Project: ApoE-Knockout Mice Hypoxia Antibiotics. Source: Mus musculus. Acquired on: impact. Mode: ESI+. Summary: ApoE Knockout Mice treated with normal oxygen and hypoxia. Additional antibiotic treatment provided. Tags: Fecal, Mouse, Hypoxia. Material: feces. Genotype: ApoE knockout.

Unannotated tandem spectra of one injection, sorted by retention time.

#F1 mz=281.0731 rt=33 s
84.0645 64
86.0938 82
98.0097 96
110.0553 60
110.0767 92
111.0561 59
120.0624 68
120.0843 80
121.0363 53
135.0348 41
135.0667 62
136.0776 70
137.0498 80
147.0650 101
148.0628 57
150.0795 59
151.0612 271
152.0558 999
153.0403 105
153.9612 84
167.0961 60
175.0907 64
176.0236 53
180.0570 64
191.0761 53
202.1562 78
203.0746 64
231.0655 59
238.1651 76
242.0871 59

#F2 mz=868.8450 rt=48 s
138.0539 194
167.0334 263
168.0343 83
168.0666 133
172.0689 105
179.0337 130
184.0646 83
186.0755 140
196.0623 137
197.0457 168
199.1075 126
204.0872 370
215.0525 148
217.1178 308
232.0834 144
238.0770 95
247.1176 135
256.0809 206
274.0912 999
275.0938 187
286.1441 82
292.1009 538
318.1614 79
348.1008 144
351.1635 101
369.1789 133
385.1714 93
387.1898 149
495.1754 128
537.2261 122
538.2122 73
555.2384 172
573.2487 285
603.2957 150
604.3076 84
789.3630 507

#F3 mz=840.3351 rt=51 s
126.0548 128
138.0546 90
150.0470 58
167.0334 160
168.0427 70
168.0669 131
179.0336 105
184.0564 59
186.0748 140
196.0567 82
197.0430 235
204.0834 192
214.0685 135
215.0543 85
215.1373 85
217.1169 279
218.1236 72
256.0791 133
272.1220 69
274.0917 999
275.0923 173
276.1016 87
292.1026 184
366.1402 66
369.1764 65
379.1630 75
397.1705 69
462.1953 70
480.2079 209
498.2172 223
499.2274 67
516.2253 171
517.2267 66
622.0347 75
732.3387 370
733.3428 128

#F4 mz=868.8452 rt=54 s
121.0281 53
126.0546 52
138.0545 53
144.0653 49
151.0386 50
167.0325 176
168.0650 78
172.0604 43
179.0347 69
184.0627 52
186.0780 95
196.0603 107
197.0433 162
199.1100 47
204.0871 166
215.0548 94
217.1194 116
232.0804 40
256.0813 135
274.0917 999
275.0928 111
292.1015 246
318.1680 51
366.1392 80
369.1775 83
385.1714 52
537.2243 82
555.2382 201
556.2347 53
573.2505 307
574.2525 69
603.2952 125
604.3014 65
622.0280 41
789.3578 222
790.3625 87

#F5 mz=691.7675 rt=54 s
121.0258 143
126.0539 201
138.0545 191
144.0678 132
166.0507 154
167.0328 486
168.0651 114
179.0345 127
184.0579 112
186.0748 181
189.0871 99
196.0595 146
197.0451 246
201.1224 140
204.0868 480
205.0866 90
214.0716 135
215.0537 176
217.1180 178
219.1366 260
232.0804 114
256.0792 160
274.0915 999
275.0934 162
292.0996 314
293.1084 101
300.1184 141
366.1331 83
371.2028 90
399.1884 202
417.1969 112
435.2087 339
436.2082 84
495.1830 82
638.2886 115
657.2409 84

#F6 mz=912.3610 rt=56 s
121.0298 50
126.0563 54
138.0556 82
144.0674 58
167.0341 150
168.0665 47
179.0339 96
184.0613 41
186.0745 108
196.0609 76
197.0442 164
199.1095 39
204.0876 218
215.0575 94
217.1170 86
232.0842 61
238.0743 53
256.0808 152
274.0913 999
275.0951 191
286.1416 41
292.1020 397
293.1036 55
366.1394 70
387.1905 70
454.1955 56
495.1847 56
603.2990 99
624.2626 93
625.2594 41
642.2722 143
643.2731 57
660.2825 321
661.2845 68
876.3927 308
877.3984 142

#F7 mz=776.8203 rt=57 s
96.0462 54
97.0295 50
121.0273 75
138.0555 212
151.0396 103
154.0507 66
166.0473 52
167.0334 245
168.0649 101
179.0336 95
186.0764 189
189.0897 57
197.0425 130
204.0857 158
214.0694 75
215.0557 97
229.1180 51
232.0777 78
270.1457 65
274.0917 999
275.0957 127
288.1573 80
292.1017 242
328.1800 55
366.1445 66
377.2031 81
381.1689 104
399.1861 151
417.1971 143
480.2484 58
498.2543 135
516.2632 204
517.2720 81
605.3132 196
606.3094 74
657.2335 58

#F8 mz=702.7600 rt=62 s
121.0290 157
123.0616 99
126.0552 155
127.0589 95
138.0557 138
151.0383 93
166.0530 106
167.0342 377
168.0620 93
169.0545 106
178.0526 97
179.0032 95
179.0346 160
182.0426 108
186.0751 110
196.0615 134
197.0466 395
201.1254 101
204.0849 485
214.0730 205
215.0563 225
219.1344 225
256.0846 196
270.1471 114
274.0912 999
275.0919 168
282.1118 104
292.1017 395
314.0832 352
328.1409 95
435.2123 281
436.2084 134
439.1739 101
457.1958 155
660.2723 300
661.2703 157

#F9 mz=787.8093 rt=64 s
109.0320 104
121.0248 123
138.0537 184
144.0650 151
151.0393 117
167.0336 463
168.0371 158
171.0813 117
172.0577 172
179.0384 187
186.0767 213
196.0614 138
197.0412 301
204.0859 427
208.0592 100
214.0701 128
220.0593 109
229.1191 288
232.0809 126
238.0708 123
256.0815 264
274.0919 999
275.0969 196
292.1032 558
314.0817 245
328.1811 157
366.1392 97
381.1777 106
399.1810 151
418.2149 155
498.2537 243
499.2648 102
516.2646 383
605.3093 306
606.3203 133
627.2990 315

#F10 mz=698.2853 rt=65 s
123.0418 142
126.0529 336
138.0539 130
144.0624 137
150.0552 122
151.0376 150
166.0470 211
167.0332 359
168.0657 231
172.0599 186
178.0492 122
179.0355 308
182.0447 168
184.0535 142
186.0752 239
187.1443 155
197.0458 282
200.0519 104
204.0840 224
205.0889 158
214.0702 191
215.1402 165
216.0985 150
217.0800 165
232.0824 282
234.1086 412
256.0799 290
274.0912 999
275.0933 221
292.1036 630
329.1851 109
366.1383 147
430.2204 107
448.2279 142
495.1789 135
578.5285 107

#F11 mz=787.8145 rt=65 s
126.0563 129
129.1007 106
138.0557 204
151.0394 164
167.0335 225
167.0833 98
168.0667 134
179.0355 333
180.0357 111
184.0606 177
186.0770 227
197.0426 555
204.0876 290
215.0554 156
256.0816 108
257.0838 146
270.1444 151
274.0903 999
275.0966 232
288.1309 98
292.1011 303
293.1067 174
314.0850 300
316.1489 144
341.1625 119
366.1422 144
399.1842 98
470.2820 119
498.2452 103
516.2745 121
517.2684 101
605.3088 290
606.3189 103
622.0300 151
627.2079 106
627.2945 275

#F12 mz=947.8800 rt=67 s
84.0452 54
126.0559 82
138.0562 189
151.0374 63
167.0104 79
167.0309 107
168.0401 75
168.0649 99
172.0595 55
179.0363 77
184.0551 98
186.0750 184
187.0774 78
196.0608 102
197.0464 134
204.0855 556
205.0903 110
232.0811 101
246.1413 89
256.0742 74
274.0923 999
275.0966 166
292.1001 479
293.1060 109
366.1375 226
367.1452 58
401.1956 56
410.0307 55
515.2170 58
534.2427 78
543.2286 64
603.2985 103
605.3188 66
713.3071 56
714.3137 72
731.3202 243
